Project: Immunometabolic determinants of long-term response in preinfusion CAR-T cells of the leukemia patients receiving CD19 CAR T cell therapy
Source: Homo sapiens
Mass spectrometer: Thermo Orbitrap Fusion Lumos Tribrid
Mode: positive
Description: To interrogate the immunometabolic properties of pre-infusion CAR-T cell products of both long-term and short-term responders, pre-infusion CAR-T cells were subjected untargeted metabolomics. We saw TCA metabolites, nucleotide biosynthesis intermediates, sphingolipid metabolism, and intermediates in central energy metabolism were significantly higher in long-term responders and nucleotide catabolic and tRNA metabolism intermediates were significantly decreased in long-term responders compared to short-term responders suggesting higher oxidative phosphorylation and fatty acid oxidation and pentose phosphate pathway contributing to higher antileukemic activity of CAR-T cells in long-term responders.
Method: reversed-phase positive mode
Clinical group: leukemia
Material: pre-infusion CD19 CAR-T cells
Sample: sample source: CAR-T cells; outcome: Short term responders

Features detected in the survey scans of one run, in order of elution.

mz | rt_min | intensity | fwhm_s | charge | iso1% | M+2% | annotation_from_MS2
122.0964 | 11.22 | 1.8e6 | 5 | - | - | - |
110.0712 | 11.23 | 3.1e6 | 7 | - | - | - | C5H8N3+
115.1228 | 11.31 | 1.4e6 | 3 | 1 | 8 | - | C6H15N2+
130.1589 | 11.31 | 1.3e6 | 10 | - | - | - |
110.0711 | 11.34 | 2.1e6 | 3 | - | - | - | C5H8N3+
122.0964 | 11.35 | 2.2e6 | 7 | - | - | - |
136.0868 | 11.41 | 1.3e6 | 3 | - | - | - |
110.0712 | 11.44 | 2.7e6 | 5 | - | - | - | C5H8N3+
112.0868 | 11.44 | 1.6e6 | 6 | - | - | - |
217.1196 | 11.47 | 1.5e6 | 2 | - | - | - | C10H13N6+
111.0916 | 11.47 | 1.4e6 | 6 | - | - | - | C6H11N2+
122.0964 | 11.58 | 1.6e6 | 9 | - | - | - |
124.0869 | 11.58 | 2.6e7 | 7 | 1 | 6 | - | C6H10N3+
122.0713 | 11.58 | 2.0e6 | 13 | - | - | - | C6H8N3+
113.0708 | 11.58 | 1.4e6 | 3 | 1 | 7 | - | C5H9N2O+
136.0868 | 11.58 | 1.4e6 | 12 | - | - | - |
702.2139 | 11.61 | 2.5e6 | 5 | 1 | 66 | 52 |
110.0712 | 11.69 | 2.6e6 | 5 | 1 | 6 | - | C5H8N3+
112.0868 | 11.70 | 1.5e6 | 6 | - | - | - |
151.0978 | 11.70 | 1.3e6 | 6 | 1 | 8 | - | C7H11N4+
111.0916 | 11.71 | 1.4e6 | 9 | - | - | - | C6H11N2+
122.0964 | 11.74 | 1.7e6 | 4 | - | - | - | C8H12N+
136.0617 | 11.78 | 1.8e6 | 45 | - | - | - | C5H6N5+
113.0708 | 11.79 | 1.4e6 | 2 | - | - | - | C5H9N2O+
902.8160 | 11.85 | 1.3e6 | 13 | 1 | 58 | - | TG 54:3, C57H104O6 [M+NH4]+
874.7859 | 11.86 | 4.2e6 | 13 | 1 | 67 | - |
876.7999 | 11.86 | 3.9e6 | 13 | 1 | 56 | 24 | TG 52:2, C55H102O6 [M+NH4]+
848.7704 | 11.86 | 1.7e6 | 13 | 1 | 64 | - | TG 50:2, C53H98O6 [M+NH4]+
537.5358 | 11.86 | 1.6e6 | 9 | 1 | 41 | - |
850.7844 | 11.86 | 1.4e6 | 11 | 1 | 50 | 17 |
824.5797 | 11.86 | 1.4e6 | 2 | - | - | - |
880.7970 | 11.86 | 1.3e6 | 11 | 1 | 59 | - |
798.5640 | 11.87 | 2.4e6 | 2 | - | - | - | C44H81NO9P+
577.5193 | 11.87 | 2.1e6 | 14 | 1 | 41 | 16 | C37H69O4+
887.7673 | 11.87 | 1.4e6 | 7 | 1 | 72 | 18 |
909.5461 | 11.96 | 3.5e6 | 6 | 1 | 58 | - |
931.5283 | 11.96 | 1.6e6 | 6 | 1 | 50 | - |
202.2165 | 11.99 | 2.8e7 | 2 | 1 | 2 | - | C12H28NO+
226.9516 | 11.99 | 1.5e7 | 5 | 1 | 3 | - |
122.0964 | 11.99 | 1.3e7 | 4 | 1 | 6 | - | C8H12N+
612.6279 | 11.99 | 1.2e7 | 6 | 1 | 6 | - |
627.5350 | 11.99 | 9.3e6 | 6 | 1 | 46 | 28 | C41H71O4+
430.9140 | 11.99 | 5.6e6 | 3 | 1 | 7 | - |
362.9265 | 11.99 | 4.0e6 | 4 | - | - | - |
178.2848 | 11.99 | 3.3e6 | 3 | - | - | - |
605.5506 | 11.99 | 3.1e6 | 6 | 1 | 49 | 22 | C39H73O4+
900.6597 | 11.99 | 2.9e6 | 6 | - | - | - |
904.5908 | 11.99 | 2.8e6 | 6 | - | - | - |
614.6433 | 11.99 | 2.7e6 | 6 | - | - | - |
611.6246 | 11.99 | 2.7e6 | 6 | - | - | - |
603.5349 | 11.99 | 2.3e6 | 11 | 1 | 37 | - |
800.6468 | 11.99 | 2.1e6 | 9 | - | - | - |
158.9640 | 11.99 | 2.0e6 | 5 | - | - | - |
640.6504 | 11.99 | 1.9e6 | 6 | - | - | - |
887.5636 | 11.99 | 1.9e6 | 6 | 1 | 45 | 25 |
911.5590 | 11.99 | 1.8e6 | 6 | - | - | - |
895.7087 | 11.99 | 1.7e6 | 6 | 1 | 54 | - |
130.1590 | 11.99 | 1.6e6 | 4 | - | - | - |
601.5196 | 11.99 | 1.6e6 | 12 | 1 | 50 | - |
242.9256 | 11.99 | 1.6e6 | 4 | - | - | - |
790.5595 | 11.99 | 1.5e6 | 6 | 1 | 63 | - |
727.6317 | 11.99 | 1.4e6 | 6 | - | - | - |
540.8898 | 11.99 | 1.4e6 | 3 | - | - | - |
760.5851 | 12.00 | 8.8e7 | 8 | 1 | 46 | 12 | PC 34:1, C42H82NO8P [M+H]+
758.5698 | 12.00 | 3.4e7 | 8 | 1 | 47 | - | C42H81NO8P+
786.6008 | 12.00 | 2.5e7 | 8 | 1 | 47 | 27 | PC 36:2, C44H84NO8P [M+H]+
782.5675 | 12.00 | 2.1e7 | 8 | 1 | 48 | - | C42H82NNaO8P+
734.5693 | 12.00 | 1.2e7 | 3 | 1 | 44 | 10 |
732.5543 | 12.00 | 1.1e7 | 9 | 1 | 47 | - |
808.5835 | 12.00 | 7.6e6 | 8 | 1 | 50 | - |
780.5519 | 12.00 | 7.3e6 | 8 | 1 | 51 | - | C42H80NO8P [M+Na]+
828.7331 | 12.00 | 6.5e6 | 9 | 1 | 14 | - |
813.6844 | 12.00 | 6.2e6 | 2 | 1 | 57 | - | SM 42:2;O2, C47H93N2O6P [M+H]+
815.6990 | 12.00 | 5.8e6 | 2 | 1 | 46 | 12 |
703.5753 | 12.00 | 5.8e6 | 2 | 1 | 44 | 15 |
810.5994 | 12.00 | 5.6e6 | 9 | 1 | 51 | - |
731.6068 | 12.00 | 5.6e6 | 2 | 1 | 42 | 11 | C41H84N2O6P+
800.7108 | 12.00 | 5.0e6 | 9 | 1 | 5 | 16 |
756.5530 | 12.00 | 4.9e6 | 2 | 1 | 38 | - |
774.5640 | 12.00 | 4.6e6 | 9 | 1 | 48 | 25 |
834.6004 | 12.00 | 4.1e6 | 9 | 1 | 58 | 28 |
706.5385 | 12.00 | 3.6e6 | 9 | 1 | 37 | 14 | PC 30:0, C38H76NO8P [M+H]+
812.6154 | 12.00 | 3.6e6 | 8 | 1 | 44 | 27 | PC 38:3, C46H86NO8P [M+H]+
800.5794 | 12.00 | 2.9e6 | 9 | 1 | 47 | 22 |
498.9016 | 12.00 | 2.9e6 | 3 | - | - | - |
830.7485 | 12.00 | 2.7e6 | 8 | - | - | - |
806.5677 | 12.00 | 2.6e6 | 8 | 1 | 44 | - |
850.5540 | 12.00 | 2.5e6 | 5 | 1 | 53 | 18 |
754.5363 | 12.00 | 2.5e6 | 8 | 1 | 44 | - |
811.6690 | 12.00 | 2.5e6 | 2 | 1 | 49 | - |
801.6845 | 12.00 | 2.5e6 | 3 | 1 | 59 | - |
787.6689 | 12.00 | 2.4e6 | 2 | 1 | 37 | - |
785.6536 | 12.00 | 2.3e6 | 2 | 1 | 28 | - |
566.8889 | 12.00 | 1.9e6 | 3 | - | - | - |
192.1244 | 12.00 | 1.9e6 | 4 | - | - | - |
746.6065 | 12.00 | 1.8e6 | 3 | 1 | 49 | - |
772.5488 | 12.00 | 1.8e6 | 9 | 1 | 57 | - |
827.7298 | 12.00 | 1.7e6 | 8 | - | - | - |
774.6011 | 12.00 | 1.7e6 | 3 | 1 | 52 | - |
826.5951 | 12.00 | 1.7e6 | 7 | 1 | 48 | 18 |
